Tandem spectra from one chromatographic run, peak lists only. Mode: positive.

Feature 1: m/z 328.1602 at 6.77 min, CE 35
60.0663,32
61.9813,31
70.0646,100
75.0255,28
79.9024,39
89.0591,41
89.0827,28
93.0361,54
98.9837,69
133.0857,33
144.9142,25
146.1792,30
153.8627,32
172.1069,32
192.8457,31

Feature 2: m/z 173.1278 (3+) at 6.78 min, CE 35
70.0648,6
71.0682,4
72.0803,70
74.0959,8
103.1620,4
110.1725,3
114.0910,4
116.6375,4
127.1223,69
147.3459,6
147.3558,6
147.3651,8
147.3744,4
147.3845,4
173.1276,100
337.1650,4
365.3029,4
431.9193,4

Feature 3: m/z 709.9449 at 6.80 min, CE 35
81.9872,8
87.0440,19
89.0598,100
102.9773,8
133.0862,59
177.1127,22
183.0658,8
221.1383,11
460.7523,9
497.1707,10
664.4616,15

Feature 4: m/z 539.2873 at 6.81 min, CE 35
73.0281,29
87.0436,53
89.0592,100
133.0852,61
144.0268,29
147.9828,29
184.0301,27
270.1150,33
330.8435,38
334.6928,29
494.2289,34

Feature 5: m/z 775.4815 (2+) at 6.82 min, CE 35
133.0852,100
157.3279,19
158.9036,16
173.1194,18
173.4636,37
177.1112,55
198.2544,21
200.0320,18
202.0376,17
208.2693,19
221.1184,19
221.1367,26
228.6363,22
249.2098,21
261.1129,19
355.0685,28

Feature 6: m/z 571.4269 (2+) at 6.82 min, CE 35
117.4824,15
133.0853,100
154.2340,17
169.3700,16
173.4557,77
173.4653,91
177.1113,48
183.6566,17
183.7112,16
195.8064,18
208.0741,18
209.4103,18
227.4896,21
341.5038,22
405.9247,23
430.2611,20
473.5639,21
482.6295,21

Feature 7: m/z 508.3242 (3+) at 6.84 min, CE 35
133.0851,100
147.3432,24
147.3524,30
147.3618,31
147.3703,18
147.3814,24
173.4625,28
177.1111,42
202.6633,17
221.1376,24
265.1627,19
286.9071,17
382.9258,21
491.4288,59
802.1422,19
919.8284,19
1032.0497,19
1223.5989,20

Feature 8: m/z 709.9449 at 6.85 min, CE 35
82.9841,8
87.0442,31
89.0598,100
102.0677,10
131.0706,8
133.0862,63
143.1144,9
177.1124,30
221.1387,17
221.7788,8
445.7811,9
496.2715,15
608.3936,15
664.4579,14
670.6376,10

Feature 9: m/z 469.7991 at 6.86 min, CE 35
70.0647,100
75.9440,35
89.0593,87
163.8509,30
259.7588,39
375.2315,33

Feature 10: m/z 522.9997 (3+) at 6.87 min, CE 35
133.0851,100
147.3487,29
147.3570,37
147.3667,32
147.3761,28
147.3852,21
167.9254,21
173.4588,35
177.1111,71
178.4580,21
210.0861,20
221.1380,33
251.6639,32
289.3566,20
441.0069,20
730.1448,23
1117.9178,24
1283.1895,24

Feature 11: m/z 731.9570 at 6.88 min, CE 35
87.0440,19
89.0598,100
95.0695,10
133.0863,67
146.1188,9
160.9722,11
177.1124,29
221.1392,17
233.8900,12
307.0124,11
341.7981,10
399.6790,10
400.4292,12
431.0105,11
445.4818,11
555.1816,10

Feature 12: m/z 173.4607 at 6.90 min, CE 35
54.8963,63
55.0146,53
55.0595,54
72.0804,100
75.0750,67
83.9997,54
90.0577,54
132.9225,54

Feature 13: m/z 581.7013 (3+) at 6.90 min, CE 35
142.8882,34
147.3375,44
147.3460,60
147.3549,94
147.3635,75
147.3721,35
147.3809,36
173.4589,98
177.1112,100
211.0652,41
221.1365,77
243.6508,36
252.9581,33
263.0515,38
282.2775,50
797.3532,48
1007.5891,39
1460.9894,47

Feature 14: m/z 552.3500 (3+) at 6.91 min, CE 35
147.3427,23
147.3507,30
147.3603,58
147.3683,26
147.3769,29
173.4618,58
177.1114,51
189.0858,26
221.1376,23
323.8867,23
324.0868,26
535.4554,100
558.4079,29
566.6241,24
579.1161,23
585.5024,24
748.7711,23
1016.2487,27

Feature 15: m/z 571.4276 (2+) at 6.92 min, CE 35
133.0852,100
147.3545,34
147.3640,46
147.3741,24
173.4560,31
173.4638,39
177.1114,58
178.3057,25
239.8158,24
290.5735,24
550.8863,24
563.4158,44
646.7042,24
733.0012,23
761.3575,23
823.5098,25
830.6575,28
981.9696,25

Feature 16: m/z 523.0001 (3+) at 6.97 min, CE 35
133.0850,100
147.3422,19
147.3504,29
147.3593,29
147.3683,25
173.4609,33
177.1112,38
181.0160,18
221.1373,22
243.1505,21
284.4573,17
573.5057,20
588.1551,17
705.5287,22
740.4673,27
750.9448,19
879.3358,18
890.4864,20

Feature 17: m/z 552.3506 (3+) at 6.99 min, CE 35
139.3085,14
145.1927,11
148.0001,15
154.8495,12
157.4908,12
173.4551,49
173.4646,100
177.1112,30
195.7605,16
218.3061,15
221.1373,28
252.7407,15
360.3726,16
535.4526,29
594.3403,19
1657.0939,19

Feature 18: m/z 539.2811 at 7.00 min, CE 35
89.0592,100
99.1164,27
133.0851,60
228.9268,27
330.8438,50

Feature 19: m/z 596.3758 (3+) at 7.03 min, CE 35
161.9530,21
173.4570,100
173.4664,52
177.1114,28
221.1379,23
270.8258,17
286.8375,18
341.1489,20
382.4146,18
409.2065,33
579.4798,48
584.8837,20
741.9106,20
917.5873,22
965.3908,23
1350.3181,19
1540.1782,22
1600.6471,21

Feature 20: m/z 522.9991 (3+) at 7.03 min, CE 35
133.0851,100
147.3444,25
147.3534,43
147.3628,39
147.3710,29
147.3808,23
147.3972,22
173.4578,42
177.1111,44
200.8955,24
221.1379,27
238.2166,22
305.0594,22
310.4157,22
317.6340,23
663.5664,22
964.7250,22
1441.8981,25

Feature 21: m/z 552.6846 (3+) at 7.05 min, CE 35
147.3406,42
147.3491,51
147.3579,91
147.3676,66
147.3757,43
147.9405,43
173.4638,41
199.1243,35
221.1375,61
229.6511,39
242.1493,80
260.6405,36
266.2635,37
402.4272,44
535.4558,100
571.0408,42
682.5570,40
1050.9169,43

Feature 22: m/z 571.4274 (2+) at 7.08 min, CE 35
132.4186,19
133.0852,92
134.0887,20
149.8589,21
173.4589,100
177.1113,74
177.5144,25
178.6506,21
188.8017,18
216.3652,21
223.4368,22
288.9745,24
306.1560,24
371.2577,23
522.0526,25
589.6068,28
740.1867,25

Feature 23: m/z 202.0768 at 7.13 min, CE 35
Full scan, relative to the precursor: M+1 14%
52.9760,3
60.0088,2
87.0966,3
102.0908,5
132.1068,3
136.8662,4
143.0373,3
144.9759,3
193.0520,3
202.0768,100

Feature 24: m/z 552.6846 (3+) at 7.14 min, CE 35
173.4608,100
177.1112,27
184.0725,13
221.1372,22
253.5698,11
326.1469,11
355.2496,10
436.2982,10
466.2283,11
534.3151,12
535.4552,27
626.6368,10
709.0562,11
775.2899,11
842.8947,13
1427.3876,12
1581.3885,13
1658.3358,13

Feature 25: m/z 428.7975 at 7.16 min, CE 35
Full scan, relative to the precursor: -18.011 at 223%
70.0648,90
72.0805,100
86.0960,46
89.9232,50
90.0481,43
140.0697,85
173.0910,53
253.9962,52
268.1268,54
275.7853,48
345.9324,55
364.1824,50

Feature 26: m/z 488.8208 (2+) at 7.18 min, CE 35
118.9568,21
119.3459,18
125.5693,17
128.6084,18
134.5101,25
161.7415,18
173.4561,100
173.4661,91
175.1578,22
267.5808,25
271.6776,22
279.7058,29
303.0577,21
334.0066,25
359.4931,23
494.4549,29
661.5247,26
956.4511,26

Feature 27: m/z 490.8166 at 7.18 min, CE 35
87.0748,49
89.0593,100
94.0624,40
97.9865,41
133.0851,81
236.1019,54
248.0579,47
304.8126,64
332.8080,69
374.7595,54
416.7503,48
422.8045,65
446.4623,47
467.8010,64
475.3670,50
485.8087,54

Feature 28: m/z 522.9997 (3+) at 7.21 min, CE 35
133.0852,100
147.3379,39
147.3471,39
147.3567,77
147.3653,39
173.4578,42
177.1115,64
221.1371,55
228.1338,42
250.4861,30
330.8441,30
340.5773,29
391.2560,32
694.1989,36
704.7786,30
840.2888,30
1309.7520,36
1352.9839,35

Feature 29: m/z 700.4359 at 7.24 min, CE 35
87.0441,42
89.0598,100
133.0862,85
257.0189,31
291.0574,24
316.0510,28
323.3256,28
418.0557,24
541.2036,30
698.0698,27

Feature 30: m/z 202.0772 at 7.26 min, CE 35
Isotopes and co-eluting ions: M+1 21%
60.9924,3
86.0961,3
95.0669,3
202.0768,100

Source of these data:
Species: Homo sapiens
Acquired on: Obitrap ID-X Tribrid
Study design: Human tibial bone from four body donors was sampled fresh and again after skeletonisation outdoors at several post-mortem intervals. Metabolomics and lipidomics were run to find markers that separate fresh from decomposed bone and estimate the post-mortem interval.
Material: tibial bone
Time: 2-10 days (fresh, pre-placement)
Decomposition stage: Fresh
Method: HILIC, positive ESI, metabolomics
Clinical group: deceased body donor
Title: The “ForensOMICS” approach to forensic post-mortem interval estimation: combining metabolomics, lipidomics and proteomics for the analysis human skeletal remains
